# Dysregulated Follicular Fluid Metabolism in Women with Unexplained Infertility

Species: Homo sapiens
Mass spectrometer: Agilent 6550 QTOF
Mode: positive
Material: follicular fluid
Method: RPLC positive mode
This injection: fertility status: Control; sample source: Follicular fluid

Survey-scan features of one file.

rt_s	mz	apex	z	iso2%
389	163.1094	4.0e3	-	-
389	373.1732	3.6e3	-	-
389	211.1434	3.6e3	-	-
389	351.2104	3.5e3	-	-
389	291.1900	3.4e3	-	-
389	293.1724	3.1e3	-	-
389	270.1923	3.1e3	-	-
389	149.1299	3.1e3	-	-
389	523.2798	2.7e3	-	-
389	203.1397	2.6e3	-	-
389	217.1604	2.5e3	-	-
389	380.2738	2.4e3	-	-
392	490.3158	1.5e4	-	-
392	386.2814	1.5e4	-	-
392	457.2941	1.0e4	-	-
392	428.2808	1.0e4	-	-
392	699.3973	9.8e3	1	-
392	109.0634	8.6e3	-	-
392	434.7744	7.8e3	2	-
392	458.3248	7.2e3	-	-
392	191.1401	4.7e3	-	-
392	169.0977	3.8e3	-	-
392	429.2789	2.9e3	-	-
392	163.1455	2.7e3	-	-
392	183.1134	2.6e3	-	-
392	574.2792	2.5e3	-	-
392	323.2168	2.4e3	-	-
392	195.1720	2.4e3	-	-
395	272.1244	1.1e4	-	-
395	567.3554	6.1e3	-	-
395	488.3007	5.8e3	-	-
395	385.2227	3.5e3	-	-
395	182.1513	3.2e3	-	-
395	406.2383	2.8e3	-	-
395	357.1931	2.7e3	-	-
400	331.1259	1.3e4	1	-
400	509.2854	1.1e4	-	-
400	493.2904	9.2e3	-	-
400	330.2584	8.7e3	-	-
400	740.2798	7.5e3	1	45
400	143.0831	6.9e3	-	-
400	487.3044	6.8e3	-	-
400	219.1457	3.5e3	-	-
400	354.2571	2.5e3	-	-
400	411.1897	2.3e3	-	-
402	350.1677	1.4e4	1	34
402	604.3460	1.2e4	-	-
402	366.2587	1.1e4	-	-
402	322.2031	7.6e3	-	-
402	502.3163	4.9e3	-	-
402	298.1978	2.2e3	-	-
405	523.3021	1.1e4	-	-
405	444.3008	1.1e4	-	-
405	502.3507	9.0e3	-	-
405	643.4079	6.8e3	-	-
405	507.3056	4.2e3	-	-
405	486.3205	3.6e3	-	-
405	696.4551	3.5e3	-	-
405	175.0138	2.9e3	-	-
405	477.2606	2.8e3	-	-
405	245.1493	2.5e3	-	-
405	424.3002	2.4e3	-	-
409	534.3416	1.1e4	-	-
409	644.4423	8.5e3	1	-
409	200.1976	8.1e3	-	-
409	219.1706	5.3e3	-	-
409	406.7798	4.1e3	-	-
409	147.0623	3.6e3	-	-
409	221.1505	3.4e3	-	-
409	372.2142	2.6e3	-	-
409	652.2948	2.4e3	-	-
409	292.2226	2.4e3	-	-
412	104.0603	1.4e4	-	-
412	441.2022	1.1e4	1	-
412	438.3150	9.8e3	1	-
412	537.3171	8.8e3	-	-
412	127.0359	8.3e3	-	-
412	553.3118	7.6e3	-	-
412	288.2483	7.5e3	-	-
412	102.0450	7.0e3	-	-
412	490.2725	6.9e3	1	-
412	239.1605	6.1e3	-	-
412	500.2943	5.2e3	-	-
412	458.2432	4.9e3	-	-
412	459.2170	4.1e3	-	-
412	256.1006	3.6e3	-	-
412	339.2438	3.6e3	-	-
412	488.2943	3.1e3	-	-
412	823.3650	3.0e3	-	-
412	495.1446	2.9e3	-	-
412	508.2636	2.7e3	-	-
412	434.1804	2.3e3	-	-
412	444.2338	2.1e3	-	-
415	133.0627	1.3e4	-	-
415	648.3724	1.2e4	-	-
415	227.0801	6.7e3	-	-
415	504.2762	6.4e3	1	-
415	882.4490	6.2e3	1	-
415	485.2651	5.9e3	-	-
415	489.1282	5.0e3	-	-
415	440.2031	4.0e3	-	-
415	530.3480	3.3e3	-	-
415	237.1465	2.7e3	-	-
415	359.2565	2.4e3	-	-
415	686.4536	2.3e3	-	-
415	532.2834	2.2e3	-	-
415	145.0470	2.1e3	-	-
415	352.2408	1.9e3	-	-
419	547.3266	1.2e4	-	-
419	546.3739	1.0e4	1	-
419	213.1240	6.8e3	-	-
419	161.0936	6.2e3	-	-
419	545.3483	5.2e3	-	-
419	499.1571	4.9e3	-	-
419	277.1027	4.5e3	-	-
419	263.1243	4.0e3	-	-
419	716.4103	3.9e3	-	-
419	285.2861	3.2e3	-	-
419	404.3313	2.5e3	-	-
419	625.2675	2.4e3	-	-
419	265.2120	2.0e3	-	-
422	254.2441	1.5e4	1	-
422	441.7822	1.0e4	2	-
422	273.1440	9.9e3	-	-
422	241.1187	9.5e3	-	-
422	343.2892	9.5e3	-	-
422	244.2599	8.7e3	-	-
422	516.3316	8.5e3	-	-
422	240.2285	6.9e3	-	-
422	203.1039	4.9e3	-	-
422	129.0526	3.8e3	-	-
422	414.3269	3.5e3	-	-
422	544.3558	3.4e3	-	-
422	478.2895	3.4e3	-	-
422	381.2559	3.0e3	-	-
422	181.0971	2.7e3	-	-
422	526.3550	2.5e3	-	-
422	225.1810	2.5e3	-	-
422	233.1568	2.1e3	-	-
425	288.2853	1.5e4	1	-
425	713.4126	1.3e4	1	-
425	528.7646	1.3e4	2	-
425	327.1524	1.2e4	1	-
425	302.2110	9.2e3	-	-
425	597.3334	9.0e3	-	-
425	322.2330	7.9e3	-	-
425	221.1139	7.8e3	-	-
425	581.3432	6.3e3	-	-
425	500.3717	5.8e3	-	-
425	357.2068	5.7e3	-	-
425	199.1087	4.5e3	-	-
425	483.3454	4.5e3	-	-
425	560.3902	4.1e3	-	-
425	285.1834	3.9e3	-	-
425	294.2025	3.9e3	-	-
425	386.2261	3.8e3	-	-
425	195.1145	3.6e3	-	-
425	299.1592	3.6e3	-	-
425	882.5574	2.6e3	-	-
425	423.1929	2.3e3	-	-
425	159.0800	2.1e3	-	-
425	376.2972	2.0e3	-	-
429	311.1960	1.0e4	-	-
429	692.3983	1.0e4	-	-
429	414.2969	9.5e3	-	-
429	157.0985	8.5e3	-	-
429	540.3016	5.2e3	-	-
429	227.1021	4.6e3	-	-
429	249.1085	4.4e3	-	-
429	410.1638	4.2e3	-	-
429	526.7886	3.4e3	-	-
429	388.9993	3.3e3	-	-
429	574.3745	3.1e3	-	-
429	355.1498	2.9e3	-	-
429	469.2885	2.8e3	-	-
429	384.1922	2.1e3	-	-
432	613.3331	1.4e4	-	-
432	281.2222	1.4e4	1	-
432	209.1271	1.0e4	-	-
432	590.4021	1.0e4	-	-
432	339.2255	8.5e3	-	-
432	311.2243	8.5e3	-	-
432	412.3001	8.1e3	-	-
432	233.1869	7.8e3	-	-
432	362.2996	6.9e3	-	-
432	214.2496	6.8e3	-	-
432	539.2986	6.4e3	-	-
432	142.0749	5.4e3	-	-
432	393.2727	4.5e3	-	-
432	395.1409	3.8e3	-	-
432	261.1932	3.5e3	-	-
432	341.1710	2.8e3	-	-
432	347.1221	2.6e3	-	-
432	179.0801	2.6e3	-	-
432	289.1715	1.9e3	-	-
434	620.4132	1.4e4	-	-
434	171.1143	6.8e3	-	-
434	370.1873	6.8e3	-	-
434	560.3585	6.0e3	-	-
434	538.3296	5.8e3	-	-
434	564.2362	5.2e3	-	-
434	489.2655	5.0e3	-	-
434	213.1607	4.7e3	-	-
434	295.2213	4.5e3	-	-
434	177.1242	4.2e3	-	-
434	189.1609	3.9e3	-	-
434	516.3656	3.6e3	-	-
434	386.2015	3.5e3	-	-
434	163.1135	3.4e3	-	-
434	210.1323	3.3e3	-	-
434	226.2495	3.0e3	-	-
434	447.1635	2.9e3	-	-
434	225.1591	2.6e3	-	-
434	309.2036	2.2e3	-	-
438	167.0822	1.4e4	1	-
438	636.4083	1.3e4	1	-
438	273.2169	1.1e4	-	-
438	141.0676	1.1e4	-	-
438	269.2045	9.5e3	-	-
438	173.1299	8.1e3	-	-
438	313.1161	7.2e3	-	-
438	388.2990	5.9e3	-	-
438	297.1294	5.7e3	-	-
438	161.1298	5.2e3	-	-
438	391.1584	4.9e3	-	-
438	430.3190	4.6e3	-	-
438	440.2725	4.4e3	-	-
438	604.4150	4.3e3	-	-
438	227.1759	3.8e3	-	-
438	245.1866	3.8e3	-	-
438	420.3254	3.6e3	-	-
438	197.1291	3.4e3	-	-
438	183.1137	3.4e3	-	-
438	425.2811	2.9e3	-	-
438	443.2670	2.7e3	-	-
438	442.2444	2.5e3	-	-
438	400.2200	2.4e3	-	-
441	473.3166	1.4e4	1	-
441	650.4239	1.4e4	1	-
441	634.4281	9.1e3	-	-
441	736.4244	8.1e3	-	-
441	165.0671	7.0e3	-	-
441	215.1760	6.3e3	-	-
441	155.0828	5.8e3	-	-
441	410.2844	5.5e3	-	-
441	177.0877	4.8e3	-	-
441	256.2099	4.7e3	-	-
441	317.1109	4.6e3	-	-
441	395.2509	4.6e3	-	-
441	441.2434	4.4e3	-	-
441	199.1448	4.1e3	-	-
441	515.2613	3.1e3	-	-
441	447.1929	2.5e3	-	-
441	448.3567	2.4e3	-	-
441	187.1087	2.2e3	-	-
441	156.0921	2.2e3	-	-
446	369.2270	1.5e4	1	-
446	145.0991	1.4e4	-	-
446	428.3098	1.3e4	-	-
446	631.2547	1.1e4	1	-
446	455.3074	9.1e3	-	-
446	131.0835	8.6e3	-	-
446	239.1757	8.1e3	-	-
446	379.1463	8.0e3	-	-
446	163.0366	7.6e3	-	-
446	153.0521	7.5e3	-	-
446	310.1974	7.3e3	-	-
446	604.3839	5.0e3	-	-
446	139.0375	4.9e3	-	-
446	429.2456	4.8e3	-	-
446	335.2153	4.7e3	-	-
446	585.2631	4.1e3	1	-
446	328.2304	4.1e3	-	-
446	223.1421	3.2e3	-	-
446	374.2688	3.2e3	-	-
446	257.2071	3.0e3	-	-
446	411.2840	2.8e3	-	-
446	363.1062	2.7e3	-	-
446	166.0750	2.2e3	-	-
448	664.4390	1.3e4	-	-
448	159.1144	9.7e3	-	-
448	237.1086	8.7e3	-	-
448	680.4343	7.9e3	-	-
448	454.3103	6.1e3	-	-
448	429.3051	5.4e3	-	-
448	201.1603	5.4e3	-	-
448	648.4403	4.2e3	-	-
448	241.1545	3.1e3	-	-
448	229.1538	2.4e3	-	-
448	298.2683	2.0e3	-	-
448	251.1732	2.0e3	-	-
451	402.2225	1.5e4	1	-
451	607.2570	1.1e4	1	-
451	361.2874	8.3e3	-	-
451	678.4538	7.7e3	-	-
451	187.1453	4.6e3	-	-
451	683.4030	3.3e3	-	-
451	373.2678	3.0e3	-	-
451	690.3052	2.4e3	-	-
451	321.1410	2.3e3	-	-
451	270.2746	2.1e3	-	-
451	309.1427	1.9e3	-	-
456	336.3055	1.1e4	1	-
456	291.2483	1.1e4	-	-
456	694.4495	9.1e3	-	-
456	273.1808	8.3e3	-	-
456	280.2591	5.9e3	-	-
456	399.2406	5.0e3	-	-
456	429.2189	4.2e3	-	-
456	514.3463	4.1e3	-	-
456	558.2843	3.1e3	-	-
456	513.2298	2.1e3	-	-
456	310.2318	1.8e3	-	-
458	708.4643	9.4e3	-	-
458	325.1884	7.6e3	-	-
458	449.3192	7.5e3	1	-
458	214.2131	7.0e3	-	-
458	692.4663	4.1e3	-	-
458	207.1707	3.9e3	-	-
458	259.1656	3.6e3	-	-
458	308.2744	3.0e3	-	-
458	304.2293	2.9e3	-	-
458	314.1691	2.6e3	-	-
462	371.1934	1.0e4	-	-
462	327.2263	7.7e3	-	-
462	361.2307	5.2e3	-	-
462	430.2223	5.0e3	-	-
462	365.1310	2.2e3	-	-
466	534.3134	8.9e3	1	-
466	466.3458	7.1e3	1	-
466	151.1092	7.1e3	-	-
466	738.4760	6.9e3	-	-
466	378.2576	6.2e3	-	-
466	722.4799	6.1e3	-	-
466	258.2387	5.1e3	-	-
466	167.0684	4.4e3	-	-
466	227.0671	3.7e3	-	-
466	466.2858	3.6e3	-	-
466	333.2004	3.3e3	-	-
466	501.3030	3.0e3	-	-
466	363.2469	2.8e3	-	-
466	355.1933	2.6e3	-	-
466	344.2195	2.1e3	-	-
469	345.2371	1.1e4	-	-
469	752.4910	7.3e3	-	-
469	339.2356	5.2e3	-	-
469	494.3768	4.0e3	-	-
469	371.2354	3.9e3	-	-
469	736.4912	3.6e3	-	-
469	215.1395	3.2e3	-	-
469	309.2074	3.0e3	-	-
469	506.2889	2.9e3	-	-
469	558.3781	2.9e3	-	-
469	362.2625	2.7e3	-	-
472	412.2855	1.4e4	-	-
472	293.2055	1.2e4	-	-
472	338.2255	1.2e4	-	-
472	352.3044	8.9e3	-	-
472	296.2538	5.9e3	-	-
472	766.5056	5.3e3	-	-
472	343.1264	4.8e3	-	-
472	385.2286	4.3e3	-	-
472	242.2443	3.6e3	-	-
472	283.1098	3.3e3	-	-
472	514.3074	3.3e3	-	-
472	341.2031	2.9e3	-	-
472	223.0932	2.9e3	-	-
472	225.2176	2.8e3	-	-
472	380.2748	2.8e3	-	-
472	221.1863	2.5e3	-	-
476	293.1719	9.4e3	-	-
476	253.2110	9.0e3	-	-
476	301.2117	8.9e3	-	-
476	165.1246	8.4e3	-	-
476	339.1673	7.2e3	-	-
476	257.1865	7.2e3	-	-
476	476.2630	6.6e3	-	-
476	469.2484	6.1e3	-	-
476	384.2251	5.7e3	-	-
476	438.3155	4.8e3	-	-
476	388.1928	4.5e3	-	-
476	237.2177	4.5e3	-	-
476	325.1404	4.4e3	-	-
476	147.0774	4.0e3	-	-
476	473.2593	4.0e3	-	-
476	346.2699	3.9e3	-	-
476	532.3075	3.6e3	-	-
476	318.2096	3.6e3	-	-
476	456.3145	3.5e3	-	-
476	386.2334	3.0e3	-	-
476	193.1194	2.4e3	-	-
479	452.3136	7.3e3	1	-
479	457.2690	7.1e3	-	-
479	330.2433	7.0e3	-	-
479	480.3463	5.8e3	-	-
479	535.2148	4.8e3	-	-
479	149.0936	4.3e3	-	-
479	251.1251	4.3e3	-	-
479	284.1241	3.6e3	-	-
479	407.2744	3.5e3	-	-
